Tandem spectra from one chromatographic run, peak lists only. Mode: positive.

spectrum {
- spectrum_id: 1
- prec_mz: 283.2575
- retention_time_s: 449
Mass;Height
55.055;5
67.054;40
69.069;80
71.087;8
73.064;8
77.037;20
79.054;83
80.058;5
81.069;59
82.072;7
83.048;9
83.085;44
87.078;6
91.053;24
93.069;100
94.072;5
95.084;85
96.089;7
97.063;52
97.100;35
98.108;7
105.066;15
107.084;77
109.100;38
110.103;9
111.078;29
111.113;10
121.099;51
122.103;6
123.115;10
125.093;8
135.115;42
139.109;15
149.130;22
153.126;8
163.146;14
}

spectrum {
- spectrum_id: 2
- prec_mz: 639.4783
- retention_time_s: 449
Mass;Height
321.209;11
322.212;2
339.219;70
340.223;13
341.220;3
343.213;1
345.234;2
357.230;100
358.233;23
359.235;4
375.240;39
376.244;10
377.244;1
639.488;30
}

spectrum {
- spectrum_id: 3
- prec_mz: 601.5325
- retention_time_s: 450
Mass;Height
83.084;6
85.100;7
95.084;6
97.063;5
97.099;7
111.079;7
111.115;6
121.100;9
123.115;5
125.094;13
129.089;6
135.115;16
137.131;5
139.110;11
143.104;7
149.130;19
153.125;18
157.120;9
163.146;15
167.141;16
171.136;10
177.162;12
181.156;13
185.151;10
191.176;9
195.172;11
199.167;11
209.187;9
213.183;6
227.199;9
247.240;68
248.244;15
265.251;100
266.254;23
283.261;94
284.265;17
}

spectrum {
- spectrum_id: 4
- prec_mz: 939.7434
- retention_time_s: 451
Mass;Height
339.220;2
345.236;11
357.230;5
375.241;2
639.488;100
640.491;40
641.493;9
642.494;1
643.481;1
}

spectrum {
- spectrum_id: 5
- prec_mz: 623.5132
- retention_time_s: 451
Mass;Height
323.254;100
324.257;20
325.259;2
359.265;1
477.988;1
540.007;2
558.014;1
}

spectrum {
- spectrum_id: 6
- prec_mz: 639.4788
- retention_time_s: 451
Mass;Height
321.208;13
322.212;2
339.219;72
340.223;15
341.223;2
343.212;1
345.239;1
357.230;100
358.233;22
359.234;3
361.221;1
375.241;43
376.245;7
377.240;1
639.487;29
}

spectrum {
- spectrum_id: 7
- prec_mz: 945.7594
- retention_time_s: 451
Mass;Height
345.236;100
346.240;20
347.242;2
639.487;4
640.491;13
641.494;16
642.495;4
643.481;6
644.485;2
645.503;3
646.507;1
}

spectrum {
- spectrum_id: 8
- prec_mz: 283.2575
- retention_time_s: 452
Mass;Height
67.054;31
69.069;87
70.073;8
71.085;15
73.064;9
77.038;11
79.053;64
81.069;67
83.048;16
83.084;68
84.089;6
85.099;5
91.053;31
93.069;100
94.072;6
95.084;77
97.063;45
97.099;46
105.043;6
105.069;13
107.084;65
109.100;28
111.079;23
111.114;11
121.099;52
122.103;8
123.115;8
125.094;18
135.115;38
139.110;8
149.130;34
153.125;11
163.145;14
167.140;5
177.161;6
191.177;5
}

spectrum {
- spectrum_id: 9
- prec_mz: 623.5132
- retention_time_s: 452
Mass;Height
305.233;1
323.253;100
324.258;18
325.259;2
341.251;1
359.262;2
393.968;1
413.974;1
415.970;1
455.982;1
475.993;1
477.988;3
540.007;7
541.007;1
558.014;2
623.508;1
}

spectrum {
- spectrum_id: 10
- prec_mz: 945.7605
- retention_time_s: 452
Mass;Height
345.236;100
346.239;18
347.242;2
639.490;5
640.491;20
641.493;23
642.496;6
643.480;9
644.485;2
645.500;4
646.503;2
}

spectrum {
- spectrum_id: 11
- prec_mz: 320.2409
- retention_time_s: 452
Mass;Height
83.085;51
93.068;100
95.086;44
97.099;62
107.084;57
109.099;38
111.114;48
121.101;72
135.116;87
149.131;52
153.126;40
167.139;41
177.161;74
191.178;43
195.171;39
247.235;67
255.124;33
265.251;33
273.129;41
}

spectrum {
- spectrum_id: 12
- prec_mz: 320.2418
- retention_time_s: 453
Mass;Height
83.046;52
83.084;60
93.068;62
95.085;53
107.084;100
109.096;49
111.115;62
135.117;68
149.132;44
209.187;50
247.240;74
265.253;86
285.167;43
}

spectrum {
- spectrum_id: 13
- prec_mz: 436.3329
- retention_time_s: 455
Mass;Height
154.083;9
170.996;4
174.986;4
189.006;7
213.014;4
257.025;4
259.062;3
304.264;4
321.210;4
322.211;7
323.254;12
324.261;3
337.174;3
339.218;22
343.212;3
355.194;5
357.233;9
375.245;4
418.329;6
436.338;100
}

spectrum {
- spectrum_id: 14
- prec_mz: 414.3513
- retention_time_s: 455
Mass;Height
69.069;4
81.068;2
83.084;2
84.088;2
86.096;100
87.100;10
93.067;3
95.083;5
97.063;2
97.098;4
107.083;2
109.099;9
111.111;2
120.079;4
121.098;7
123.130;2
132.100;74
133.103;3
135.115;9
151.147;2
247.244;3
265.257;2
321.208;3
322.210;3
339.218;18
340.219;3
345.234;10
350.336;3
357.229;10
375.235;5
}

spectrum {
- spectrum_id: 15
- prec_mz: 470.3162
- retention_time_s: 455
Mass;Height
97.099;5
163.144;7
188.066;23
321.211;13
323.250;11
339.217;18
357.228;24
375.241;12
452.307;7
470.323;100
}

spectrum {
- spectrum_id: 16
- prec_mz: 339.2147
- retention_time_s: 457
Mass;Height
86.095;5
110.972;9
128.987;5
137.024;4
142.997;6
168.045;6
217.076;4
321.207;54
322.210;14
339.219;100
}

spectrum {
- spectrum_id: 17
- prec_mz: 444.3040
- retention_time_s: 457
Mass;Height
81.070;8
91.053;8
95.048;8
119.048;8
120.079;57
123.041;26
124.045;7
136.074;100
137.077;9
147.045;7
148.047;6
149.052;5
165.052;35
166.084;23
182.078;31
183.081;6
232.093;5
339.219;12
340.222;9
357.234;12
358.233;8
375.241;12
}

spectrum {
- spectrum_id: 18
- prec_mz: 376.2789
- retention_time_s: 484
Mass;Height
104.053;4
107.048;5
120.079;100
121.082;13
130.060;4
166.083;22
317.177;4
335.193;6
}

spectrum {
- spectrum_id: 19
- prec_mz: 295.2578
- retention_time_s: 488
Mass;Height
67.054;57
69.069;51
73.047;5
79.054;31
81.069;79
83.084;36
85.063;13
91.052;54
93.068;52
95.047;6
95.085;100
97.063;24
97.099;19
105.068;41
107.083;57
109.064;11
109.100;58
110.100;6
111.079;5
111.116;7
117.068;9
119.084;37
121.099;38
123.079;11
123.115;11
133.099;51
135.114;8
147.114;23
148.121;6
151.111;9
161.130;31
163.147;12
175.144;9
189.162;8
245.219;6
263.239;6
}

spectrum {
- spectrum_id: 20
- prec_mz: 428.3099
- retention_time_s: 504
Mass;Height
103.050;5
120.079;100
121.084;14
166.084;11
}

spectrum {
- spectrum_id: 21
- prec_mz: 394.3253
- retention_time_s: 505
Mass;Height
69.069;7
79.054;5
81.069;13
86.095;100
87.098;7
95.085;9
109.098;6
119.083;4
120.080;4
132.015;3
132.101;26
}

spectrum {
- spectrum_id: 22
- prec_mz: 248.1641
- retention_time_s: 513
Mass;Height
81.072;4
93.069;18
94.076;4
107.058;4
116.970;4
117.958;5
124.085;100
125.086;16
135.114;4
148.082;8
149.129;9
165.112;5
}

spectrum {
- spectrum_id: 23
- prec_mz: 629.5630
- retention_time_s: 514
Mass;Height
69.071;3
95.083;7
97.063;3
97.099;5
107.082;2
111.115;2
121.098;6
123.036;3
123.114;4
125.094;4
135.115;6
136.117;2
139.111;2
149.131;10
151.146;3
153.122;3
163.146;6
165.161;3
167.142;6
177.163;4
191.179;2
209.186;3
223.204;4
223.238;5
227.197;3
247.240;28
248.240;3
265.249;49
266.254;16
297.278;100
298.281;22
319.187;4
325.124;2
337.202;11
337.266;3
338.208;3
}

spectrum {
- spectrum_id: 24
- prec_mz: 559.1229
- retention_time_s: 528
Mass;Height
184.889;5
559.129;100
}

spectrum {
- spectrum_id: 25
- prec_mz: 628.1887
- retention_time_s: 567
Mass;Height
73.046;12
167.053;8
205.039;7
207.029;9
223.062;45
224.066;7
225.042;18
244.847;7
266.992;9
268.000;9
281.048;29
285.006;27
286.007;7
299.061;24
300.060;6
301.057;7
355.068;100
356.072;32
357.063;19
359.027;21
361.019;7
371.104;21
372.099;17
373.084;13
429.088;9
}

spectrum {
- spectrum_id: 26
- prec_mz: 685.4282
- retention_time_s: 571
Mass;Height
80.946;6
90.974;5
184.884;5
239.122;5
558.024;6
685.438;100
}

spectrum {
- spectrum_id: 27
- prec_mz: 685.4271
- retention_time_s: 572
Mass;Height
216.923;4
253.109;4
323.138;4
343.921;4
347.272;3
437.178;4
685.432;100
}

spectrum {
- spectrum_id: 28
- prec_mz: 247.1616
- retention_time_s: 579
Mass;Height
83.058;8
107.059;21
124.086;100
125.086;13
148.085;13
189.113;4
212.876;6
}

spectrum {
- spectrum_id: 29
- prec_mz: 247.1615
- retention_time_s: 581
Mass;Height
83.060;14
107.059;15
115.961;4
117.960;3
124.085;100
148.084;19
204.863;3
212.883;4
}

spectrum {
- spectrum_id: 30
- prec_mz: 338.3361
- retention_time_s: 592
Mass;Height
57.071;8
67.053;16
69.070;60
71.085;16
72.081;14
79.054;33
81.069;52
83.049;10
83.085;100
85.101;14
86.059;19
91.053;15
93.068;41
95.084;60
97.064;48
97.100;58
98.102;7
100.074;42
107.084;45
109.099;30
111.078;30
111.115;18
114.089;41
121.099;35
123.115;13
125.094;13
128.105;16
135.115;36
142.118;7
149.130;26
156.136;9
163.145;11
177.162;7
191.178;8
296.333;8
321.317;8
}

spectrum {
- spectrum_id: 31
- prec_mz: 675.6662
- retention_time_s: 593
Mass;Height
85.097;4
97.066;4
114.090;8
125.127;4
142.121;4
156.140;4
184.166;7
233.227;6
254.247;7
267.115;4
268.261;13
279.133;4
303.303;16
321.314;33
322.313;7
338.342;100
339.344;19
}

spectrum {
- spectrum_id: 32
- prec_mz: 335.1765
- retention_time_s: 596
Mass;Height
67.056;18
69.069;56
71.084;22
72.044;10
72.081;16
77.037;10
79.053;21
81.069;49
83.049;11
83.084;100
86.058;12
86.094;9
88.072;8
91.054;20
93.069;42
95.084;62
97.064;55
97.100;75
100.075;52
107.085;69
109.100;51
111.079;48
111.114;25
114.090;31
121.099;46
123.115;26
125.094;32
135.116;28
139.109;21
142.123;9
149.130;23
153.126;12
163.145;17
184.170;10
296.332;18
303.304;14
}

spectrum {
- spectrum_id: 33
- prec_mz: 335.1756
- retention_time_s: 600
Mass;Height
69.069;53
71.085;18
81.069;44
83.084;77
85.099;26
93.068;38
95.084;43
97.063;47
97.100;91
100.075;50
107.084;39
109.099;41
111.078;36
111.115;45
114.090;68
121.100;81
123.116;24
125.094;52
125.129;16
128.105;50
135.115;100
137.130;16
139.110;34
142.120;25
149.130;53
153.126;32
156.137;16
163.148;43
170.152;37
177.164;30
191.178;17
240.228;17
277.138;17
303.305;50
321.314;71
335.179;16
}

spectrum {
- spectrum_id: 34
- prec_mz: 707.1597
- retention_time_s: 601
Mass;Height
123.081;2
158.958;2
162.909;2
184.887;2
284.813;3
329.164;2
355.070;2
356.070;4
357.066;2
361.027;4
369.180;2
431.080;2
707.170;100
}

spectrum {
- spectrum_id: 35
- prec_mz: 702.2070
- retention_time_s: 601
Mass;Height
73.048;14
82.945;10
149.042;17
167.050;11
223.061;47
225.038;14
227.019;10
267.003;18
273.059;10
281.052;10
285.009;17
297.079;15
299.064;55
300.059;11
301.067;10
341.019;43
355.067;100
356.068;25
357.068;43
359.028;35
360.027;13
361.026;31
371.094;29
372.101;19
373.073;12
429.089;28
430.088;10
}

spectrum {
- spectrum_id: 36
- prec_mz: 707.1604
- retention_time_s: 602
Mass;Height
149.042;1
150.043;1
223.063;1
225.064;1
286.007;1
287.001;1
299.067;1
301.056;1
342.772;1
355.069;2
356.063;2
357.068;3
359.027;1
361.019;2
371.093;1
373.105;2
430.097;1
431.083;2
447.124;1
707.169;100
}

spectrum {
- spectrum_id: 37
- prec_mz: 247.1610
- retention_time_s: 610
Mass;Height
66.034;12
76.933;9
80.947;4
83.059;12
107.060;9
118.964;4
124.085;100
125.084;6
148.084;16
165.115;6
}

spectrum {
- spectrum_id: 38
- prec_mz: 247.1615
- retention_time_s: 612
Mass;Height
66.033;11
80.950;3
83.061;16
107.058;8
115.962;5
124.085;100
125.089;12
134.013;3
148.084;20
165.108;6
}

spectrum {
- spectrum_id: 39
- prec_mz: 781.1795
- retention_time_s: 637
Mass;Height
107.965;54
113.071;32
175.031;37
209.086;32
216.918;54
225.060;31
287.000;41
300.061;60
305.174;35
315.204;48
341.167;31
353.797;40
355.067;100
356.071;42
357.065;60
371.101;53
}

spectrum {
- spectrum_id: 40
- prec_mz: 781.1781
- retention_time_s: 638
Mass;Height
167.053;2
181.078;2
223.063;4
225.035;2
225.061;2
237.105;2
268.993;3
281.050;2
284.038;2
297.085;2
298.082;3
299.058;6
300.058;3
301.057;4
343.017;2
355.069;13
356.072;8
357.069;7
358.035;1
358.070;3
359.020;2
371.099;4
372.102;6
373.093;4
375.092;2
429.094;2
430.085;5
446.122;5
504.110;2
779.198;2
781.190;100
}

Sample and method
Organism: Homo sapiens
Mass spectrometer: maXis
Preparation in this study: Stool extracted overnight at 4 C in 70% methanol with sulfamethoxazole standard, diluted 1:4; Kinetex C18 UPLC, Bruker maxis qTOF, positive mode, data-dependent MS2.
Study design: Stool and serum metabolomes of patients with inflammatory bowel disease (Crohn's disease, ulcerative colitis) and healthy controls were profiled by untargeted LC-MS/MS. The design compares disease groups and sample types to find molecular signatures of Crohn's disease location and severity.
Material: feces
Clinical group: Crohn's disease
Project: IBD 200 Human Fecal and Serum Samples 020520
